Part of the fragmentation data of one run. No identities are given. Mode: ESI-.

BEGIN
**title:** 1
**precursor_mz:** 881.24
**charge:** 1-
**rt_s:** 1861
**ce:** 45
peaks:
103.76: 19; 114.28: 20; 115.21: 18; 225.16: 20; 230.49: 19;
306.34: 19; 340.22: 20; 528.00: 18; 536.77: 19; 583.40: 20;
677.85: 25; 708.91: 23; 881.24: 100
END

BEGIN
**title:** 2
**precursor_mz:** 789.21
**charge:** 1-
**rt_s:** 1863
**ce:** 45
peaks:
106.76: 14; 107.03: 11; 125.26: 12; 133.86: 10; 133.86: 10;
161.15: 14; 262.77: 11; 297.28: 13; 334.95: 11; 407.73: 12;
486.81: 11; 689.49: 12; 789.21: 100
END

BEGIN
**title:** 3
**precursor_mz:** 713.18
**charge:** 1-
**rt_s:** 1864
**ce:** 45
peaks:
112.98: 42; 129.71: 47; 132.18: 45; 151.34: 45; 253.86: 47;
256.93: 56; 302.78: 49; 318.75: 57; 332.80: 45; 392.86: 47;
509.89: 50; 540.85: 46; 630.12: 49; 713.18: 100
END

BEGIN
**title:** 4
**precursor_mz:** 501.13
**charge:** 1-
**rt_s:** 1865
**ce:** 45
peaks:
102.65: 18; 118.71: 17; 133.89: 21; 134.57: 24; 136.74: 19;
154.66: 24; 156.36: 18; 225.19: 19; 299.40: 17; 307.08: 16;
415.78: 20; 425.55: 18; 433.93: 17; 498.49: 19; 501.13: 100
END

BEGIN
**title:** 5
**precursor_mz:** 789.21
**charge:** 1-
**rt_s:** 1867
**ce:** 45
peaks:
113.69: 9; 176.20: 9; 193.08: 10; 197.82: 12; 210.77: 10;
222.63: 11; 222.88: 10; 229.74: 10; 349.14: 10; 411.69: 14;
750.52: 11; 789.21: 100
END

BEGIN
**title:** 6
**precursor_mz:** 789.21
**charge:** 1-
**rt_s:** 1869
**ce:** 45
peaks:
110.78: 12; 123.86: 16; 125.82: 16; 149.44: 13; 166.87: 14;
186.40: 12; 210.73: 12; 262.72: 12; 280.87: 14; 382.09: 12;
418.72: 13; 469.15: 14; 525.36: 14; 627.13: 14; 664.75: 13;
789.21: 100
END

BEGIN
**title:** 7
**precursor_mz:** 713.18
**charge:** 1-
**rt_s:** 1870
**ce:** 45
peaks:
104.37: 43; 105.21: 42; 109.45: 38; 109.49: 38; 121.95: 44;
122.14: 49; 184.05: 41; 185.15: 36; 185.16: 36; 198.02: 40;
210.18: 42; 219.36: 40; 228.91: 38; 345.79: 40; 354.42: 37;
378.58: 40; 433.75: 43; 516.93: 38; 537.23: 40; 641.84: 49;
669.14: 42; 713.17: 100
END

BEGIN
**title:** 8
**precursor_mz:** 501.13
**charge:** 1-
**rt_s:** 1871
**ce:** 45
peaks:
117.74: 30; 120.96: 32; 125.98: 28; 137.66: 30; 145.08: 39;
148.51: 28; 167.89: 29; 168.17: 33; 168.23: 29; 179.91: 33;
248.61: 40; 288.61: 34; 298.26: 38; 327.03: 34; 442.73: 33;
501.13: 100
END

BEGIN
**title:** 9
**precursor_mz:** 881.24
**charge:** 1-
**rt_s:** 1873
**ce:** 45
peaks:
109.23: 36; 113.40: 37; 135.31: 36; 148.38: 37; 194.58: 50;
229.17: 44; 255.70: 45; 275.68: 38; 279.03: 39; 280.00: 40;
292.12: 48; 305.08: 37; 313.17: 37; 326.66: 37; 341.83: 39;
399.56: 39; 604.33: 41; 631.15: 43; 708.92: 42; 794.43: 41;
881.24: 100
END

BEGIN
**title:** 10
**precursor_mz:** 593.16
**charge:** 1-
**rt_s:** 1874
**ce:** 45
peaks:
108.34: 31; 110.27: 26; 131.75: 28; 136.43: 30; 137.57: 27;
138.35: 26; 154.51: 26; 155.65: 32; 164.88: 28; 182.76: 28;
192.61: 29; 222.66: 28; 278.08: 32; 361.78: 27; 557.53: 30;
593.16: 100
END

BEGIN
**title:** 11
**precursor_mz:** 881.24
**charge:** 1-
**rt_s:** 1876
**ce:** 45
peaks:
101.14: 36; 136.52: 34; 175.48: 41; 205.97: 34; 218.71: 31;
233.92: 31; 242.87: 34; 302.88: 44; 333.63: 31; 344.32: 35;
370.27: 36; 373.91: 36; 395.45: 35; 449.99: 35; 581.27: 41;
681.54: 35; 684.38: 36; 881.24: 100
END

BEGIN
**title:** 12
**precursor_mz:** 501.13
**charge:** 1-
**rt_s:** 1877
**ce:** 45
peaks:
112.30: 31; 146.28: 26; 156.07: 27; 162.42: 29; 181.80: 38;
184.59: 31; 259.88: 26; 268.10: 35; 454.75: 27; 501.13: 100
END

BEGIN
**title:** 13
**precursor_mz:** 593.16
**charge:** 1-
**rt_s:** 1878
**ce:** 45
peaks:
101.55: 35; 103.87: 35; 104.09: 47; 144.13: 38; 149.25: 35;
157.94: 34; 196.51: 36; 216.75: 34; 217.47: 37; 301.80: 44;
312.93: 37; 325.07: 42; 341.38: 40; 352.53: 34; 366.60: 42;
382.16: 39; 583.86: 41; 593.15: 100
END

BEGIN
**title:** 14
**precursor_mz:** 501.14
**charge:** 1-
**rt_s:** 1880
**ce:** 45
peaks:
119.94: 20; 135.61: 19; 149.27: 16; 216.16: 21; 355.79: 18;
361.28: 19; 401.48: 21; 413.06: 20; 501.14: 100
END

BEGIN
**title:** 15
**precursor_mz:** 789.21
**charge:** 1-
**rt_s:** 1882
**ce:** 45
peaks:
101.78: 24; 108.28: 21; 112.92: 23; 123.83: 26; 139.20: 25;
152.26: 24; 153.02: 22; 168.81: 23; 174.22: 23; 180.21: 24;
182.58: 22; 219.06: 22; 233.61: 23; 259.04: 22; 269.93: 25;
280.61: 21; 286.99: 24; 336.70: 26; 337.92: 22; 417.22: 25;
663.81: 22; 789.21: 100
END

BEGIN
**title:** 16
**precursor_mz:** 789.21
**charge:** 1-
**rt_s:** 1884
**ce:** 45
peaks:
103.22: 18; 107.78: 19; 127.78: 21; 130.84: 32; 145.23: 23;
158.89: 20; 160.50: 19; 161.17: 22; 178.82: 21; 209.67: 20;
228.39: 19; 234.44: 20; 367.14: 19; 398.35: 23; 437.07: 23;
506.95: 21; 675.10: 23; 700.54: 20; 789.21: 100
END

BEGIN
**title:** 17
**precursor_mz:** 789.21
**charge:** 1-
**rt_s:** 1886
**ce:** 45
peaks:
101.68: 25; 111.09: 25; 132.30: 25; 152.68: 26; 154.08: 23;
162.89: 25; 166.92: 23; 168.42: 23; 187.91: 22; 231.01: 24;
253.08: 23; 254.59: 28; 279.14: 22; 377.73: 24; 405.26: 22;
455.41: 23; 522.15: 21; 525.12: 24; 595.11: 22; 607.80: 25;
616.74: 22; 789.21: 100
END

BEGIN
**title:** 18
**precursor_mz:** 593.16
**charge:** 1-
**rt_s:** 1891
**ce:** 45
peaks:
108.34: 37; 121.19: 28; 127.04: 28; 166.21: 33; 172.00: 32;
177.09: 30; 184.65: 33; 361.91: 31; 371.69: 30; 488.69: 31;
502.67: 31; 546.90: 30; 593.16: 100
END

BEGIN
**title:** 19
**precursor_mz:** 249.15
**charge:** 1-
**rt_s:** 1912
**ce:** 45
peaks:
109.95: 85; 116.59: 78; 132.63: 94; 135.72: 96; 142.25: 91;
168.42: 88; 212.49: 100
END

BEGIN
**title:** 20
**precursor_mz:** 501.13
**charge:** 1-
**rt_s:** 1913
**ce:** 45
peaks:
103.30: 50; 105.42: 55; 120.82: 52; 121.40: 50; 130.20: 46;
147.01: 46; 165.65: 50; 187.08: 47; 202.05: 52; 229.56: 47;
306.08: 47; 376.53: 49; 421.84: 45; 456.44: 54; 462.55: 51;
501.13: 100
END

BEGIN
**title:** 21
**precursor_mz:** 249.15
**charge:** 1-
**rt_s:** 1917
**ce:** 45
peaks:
108.23: 64; 113.88: 79; 116.30: 74; 128.97: 72; 134.09: 71;
138.64: 100; 142.23: 93; 172.22: 94; 174.02: 63; 183.98: 74;
249.15: 80
END

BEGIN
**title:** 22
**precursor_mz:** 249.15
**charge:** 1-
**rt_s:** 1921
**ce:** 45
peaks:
118.48: 91; 123.51: 95; 132.20: 91; 138.85: 100; 142.96: 98;
159.37: 96; 167.44: 88; 185.57: 88; 197.00: 99; 247.05: 94
END

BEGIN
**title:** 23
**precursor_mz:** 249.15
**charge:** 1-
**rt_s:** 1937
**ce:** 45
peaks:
102.00: 82; 109.29: 87; 115.23: 77; 142.75: 100; 176.89: 85;
200.57: 91; 247.51: 80
END

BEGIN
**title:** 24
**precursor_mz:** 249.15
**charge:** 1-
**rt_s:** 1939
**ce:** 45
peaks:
104.84: 35; 106.70: 33; 129.79: 45; 181.87: 35; 198.71: 39;
209.36: 44; 249.15: 100
END

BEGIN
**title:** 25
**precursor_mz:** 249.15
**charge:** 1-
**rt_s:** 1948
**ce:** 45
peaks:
103.58: 100; 104.76: 75; 109.93: 71; 112.24: 71; 117.48: 85;
122.99: 75; 127.97: 76; 154.88: 71; 157.15: 81; 185.80: 77;
198.45: 85; 201.40: 72; 222.46: 83; 240.17: 84; 249.22: 89
END

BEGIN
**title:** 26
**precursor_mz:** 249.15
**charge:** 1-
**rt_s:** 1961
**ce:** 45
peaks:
100.50: 86; 112.74: 100; 118.62: 84; 123.83: 79; 150.92: 81;
200.85: 91; 207.24: 85; 207.77: 86; 213.32: 74
END

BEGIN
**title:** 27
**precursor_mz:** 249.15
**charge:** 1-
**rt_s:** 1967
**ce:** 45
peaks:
132.86: 38; 135.33: 32; 152.02: 34; 156.54: 30; 180.58: 32;
186.79: 36; 208.93: 35; 217.32: 35; 238.11: 42; 249.15: 100
END

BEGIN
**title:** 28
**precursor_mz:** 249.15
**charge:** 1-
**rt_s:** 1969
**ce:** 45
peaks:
100.36: 88; 102.94: 82; 103.08: 98; 107.51: 100; 110.66: 81;
140.81: 84; 143.34: 97; 155.54: 98; 162.89: 82; 172.49: 91;
183.59: 94; 186.34: 88; 232.03: 94
END

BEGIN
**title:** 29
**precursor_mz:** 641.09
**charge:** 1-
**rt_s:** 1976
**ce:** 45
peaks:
111.14: 66; 113.74: 83; 113.76: 75; 117.74: 79; 148.88: 73;
169.05: 74; 199.34: 91; 257.97: 78; 259.02: 76; 275.79: 83;
349.51: 87; 379.03: 81; 431.86: 100; 531.64: 82; 576.54: 79;
607.71: 72
END

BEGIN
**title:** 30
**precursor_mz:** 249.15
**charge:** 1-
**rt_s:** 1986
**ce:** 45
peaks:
112.05: 40; 112.05: 39; 117.57: 43; 119.66: 44; 119.88: 47;
130.26: 47; 133.56: 49; 134.12: 42; 138.30: 44; 156.13: 41;
212.18: 47; 230.53: 41; 249.15: 100
END

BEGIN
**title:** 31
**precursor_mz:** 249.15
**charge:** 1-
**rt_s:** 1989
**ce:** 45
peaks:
130.90: 86; 144.18: 90; 158.52: 78; 170.08: 91; 172.48: 79;
188.16: 100; 215.33: 78; 221.31: 86; 224.13: 96
END

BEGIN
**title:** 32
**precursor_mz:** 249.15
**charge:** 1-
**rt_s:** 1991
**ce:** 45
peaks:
100.79: 77; 122.19: 87; 122.79: 63; 129.52: 77; 131.99: 100;
132.61: 65; 156.96: 82; 184.00: 84; 194.05: 78
END

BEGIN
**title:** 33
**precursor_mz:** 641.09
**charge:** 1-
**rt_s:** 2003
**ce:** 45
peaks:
111.48: 70; 195.93: 65; 213.15: 77; 263.14: 83; 263.18: 85;
270.93: 77; 280.03: 78; 302.12: 71; 305.36: 83; 320.68: 75;
320.81: 81; 325.54: 77; 339.69: 77; 348.05: 89; 400.66: 100;
535.62: 84; 547.68: 83
END

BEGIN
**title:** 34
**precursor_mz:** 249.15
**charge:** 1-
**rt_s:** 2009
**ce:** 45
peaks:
104.07: 82; 106.31: 75; 110.16: 99; 110.62: 100; 112.49: 78;
118.62: 91; 139.66: 81; 140.31: 97; 144.46: 76; 145.49: 100;
162.98: 78; 168.31: 86; 170.22: 93; 183.53: 84; 200.19: 94;
213.13: 96; 225.91: 87
END

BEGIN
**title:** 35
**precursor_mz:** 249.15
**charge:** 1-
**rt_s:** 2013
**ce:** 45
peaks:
102.15: 100; 119.58: 93; 127.79: 86; 161.04: 95; 171.09: 93
END

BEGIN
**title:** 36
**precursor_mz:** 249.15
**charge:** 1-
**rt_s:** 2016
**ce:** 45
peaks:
104.99: 75; 124.49: 78; 127.30: 84; 128.21: 85; 150.77: 75;
162.71: 85; 231.77: 75; 236.78: 100; 247.25: 88; 249.15: 93
END

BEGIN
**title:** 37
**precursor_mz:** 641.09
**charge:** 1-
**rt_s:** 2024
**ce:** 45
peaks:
101.02: 72; 101.63: 100; 114.27: 64; 114.51: 73; 139.11: 95;
140.75: 72; 140.81: 77; 152.38: 75; 166.50: 74; 219.80: 85;
241.72: 74; 405.70: 79; 494.44: 66
END

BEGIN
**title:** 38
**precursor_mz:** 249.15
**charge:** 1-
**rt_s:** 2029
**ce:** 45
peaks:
117.67: 74; 152.11: 87; 158.97: 77; 186.24: 85; 202.79: 74;
205.98: 100; 216.32: 69; 221.06: 86; 234.97: 80
END

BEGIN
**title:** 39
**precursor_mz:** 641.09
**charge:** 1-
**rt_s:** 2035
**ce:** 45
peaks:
109.78: 80; 126.32: 93; 132.54: 84; 157.36: 88; 166.06: 90;
191.05: 82; 194.77: 81; 208.22: 85; 264.66: 100; 369.40: 75;
450.88: 99; 530.59: 85; 565.82: 78; 594.95: 79
END

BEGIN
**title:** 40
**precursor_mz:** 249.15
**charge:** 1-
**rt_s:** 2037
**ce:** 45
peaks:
100.78: 85; 102.96: 97; 105.79: 87; 131.69: 87; 146.11: 100;
161.09: 94
END

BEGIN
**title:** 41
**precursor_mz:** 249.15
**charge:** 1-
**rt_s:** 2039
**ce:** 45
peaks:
103.35: 100; 116.35: 83; 133.15: 92; 147.97: 90; 155.99: 83;
221.52: 82; 230.82: 97
END

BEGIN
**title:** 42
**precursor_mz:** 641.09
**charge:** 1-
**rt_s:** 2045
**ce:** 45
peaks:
117.30: 82; 125.30: 95; 127.61: 98; 132.27: 100; 135.36: 91;
136.69: 80; 167.66: 83; 198.06: 78; 338.88: 81; 581.23: 74
END

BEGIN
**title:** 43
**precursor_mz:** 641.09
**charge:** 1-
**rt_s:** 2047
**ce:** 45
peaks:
101.20: 84; 103.98: 90; 124.82: 78; 154.41: 82; 165.37: 82;
168.23: 86; 175.18: 93; 191.79: 100; 197.56: 81; 210.68: 98;
239.38: 94; 245.01: 84; 251.13: 86; 397.62: 82; 461.07: 88
END

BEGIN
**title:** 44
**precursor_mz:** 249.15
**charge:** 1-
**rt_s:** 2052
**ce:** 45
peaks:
105.14: 56; 107.42: 63; 114.24: 64; 128.98: 100; 154.61: 66;
160.71: 77; 178.46: 62; 184.36: 70
END

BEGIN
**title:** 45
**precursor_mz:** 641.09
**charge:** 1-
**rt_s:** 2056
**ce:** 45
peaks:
106.90: 67; 106.91: 69; 115.79: 95; 124.53: 71; 127.12: 98;
133.82: 97; 175.91: 100; 255.37: 90; 259.93: 95; 268.66: 77;
327.06: 85; 378.01: 97; 388.46: 86; 439.05: 86; 513.97: 95;
569.33: 98; 577.48: 86; 603.88: 81
END

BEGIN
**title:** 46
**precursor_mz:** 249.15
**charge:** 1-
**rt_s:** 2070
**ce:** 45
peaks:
115.31: 100; 121.25: 79; 121.50: 88; 123.69: 85; 125.06: 89;
150.73: 92; 226.35: 83; 226.55: 96; 229.30: 88
END

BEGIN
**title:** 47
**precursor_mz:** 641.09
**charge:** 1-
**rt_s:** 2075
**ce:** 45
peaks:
131.20: 83; 136.58: 92; 140.75: 99; 153.77: 100; 154.96: 85;
157.86: 85; 175.92: 89; 199.30: 76; 239.75: 81; 320.81: 87;
536.68: 100
END

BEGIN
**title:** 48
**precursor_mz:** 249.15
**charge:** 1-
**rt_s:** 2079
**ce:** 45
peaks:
110.00: 55; 110.07: 59; 117.23: 56; 148.08: 61; 193.29: 60;
203.25: 59; 222.46: 53; 230.20: 64; 249.15: 100
END

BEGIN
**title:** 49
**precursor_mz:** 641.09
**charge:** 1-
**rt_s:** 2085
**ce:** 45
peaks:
104.66: 88; 105.48: 74; 120.92: 63; 127.55: 62; 159.40: 66;
171.10: 64; 175.72: 62; 189.32: 68; 206.86: 64; 237.55: 67;
255.72: 66; 466.80: 100; 491.24: 71; 497.07: 60; 558.05: 67
END

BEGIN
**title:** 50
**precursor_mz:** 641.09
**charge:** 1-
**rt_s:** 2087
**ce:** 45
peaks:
107.29: 88; 125.65: 76; 173.95: 96; 180.46: 79; 185.23: 100;
255.30: 80; 279.04: 81; 290.71: 83; 299.92: 84; 320.36: 73;
371.10: 80
END

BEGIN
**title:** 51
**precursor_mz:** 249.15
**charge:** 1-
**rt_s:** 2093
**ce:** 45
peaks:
101.18: 86; 125.01: 88; 125.11: 86; 128.02: 92; 129.49: 83;
182.79: 91; 187.55: 100; 215.81: 85; 225.60: 91
END

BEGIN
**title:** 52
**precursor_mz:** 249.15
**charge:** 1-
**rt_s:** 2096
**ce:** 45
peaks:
102.83: 96; 103.33: 80; 106.80: 100; 111.06: 85; 166.29: 89;
168.47: 76; 171.78: 82; 184.81: 89; 186.34: 89; 188.62: 83;
194.93: 91; 195.91: 69; 205.91: 69; 225.08: 91
END

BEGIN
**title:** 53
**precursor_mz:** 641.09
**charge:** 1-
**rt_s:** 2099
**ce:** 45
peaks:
101.74: 66; 106.39: 89; 113.49: 71; 122.32: 73; 144.74: 73;
182.99: 100; 255.69: 88; 266.99: 75; 550.73: 90
END

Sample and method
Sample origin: Hevea guianensis
Mass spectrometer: Thermo LTQ XL
Study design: Latex lipidomes of six Hevea species and varieties were compared to find lipid differences that may underlie latex properties. H. brasiliensis was compared with related Hevea species, using three biological replicates per sample.
Preparation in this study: Latex extracted with chloroform then methanol, with LPC 18:1-d7 internal standard. UltiMate 3000 with C18 column, LTQ Orbitrap XL, positive and negative modes. MS-DIAL processing.
Run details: material: latex; method: negative mode, reversed phase C18; chromatography: Reversed phase; CERI L-column3 C18 Metal-Free column (100 x 2mm, 2µm)
Study: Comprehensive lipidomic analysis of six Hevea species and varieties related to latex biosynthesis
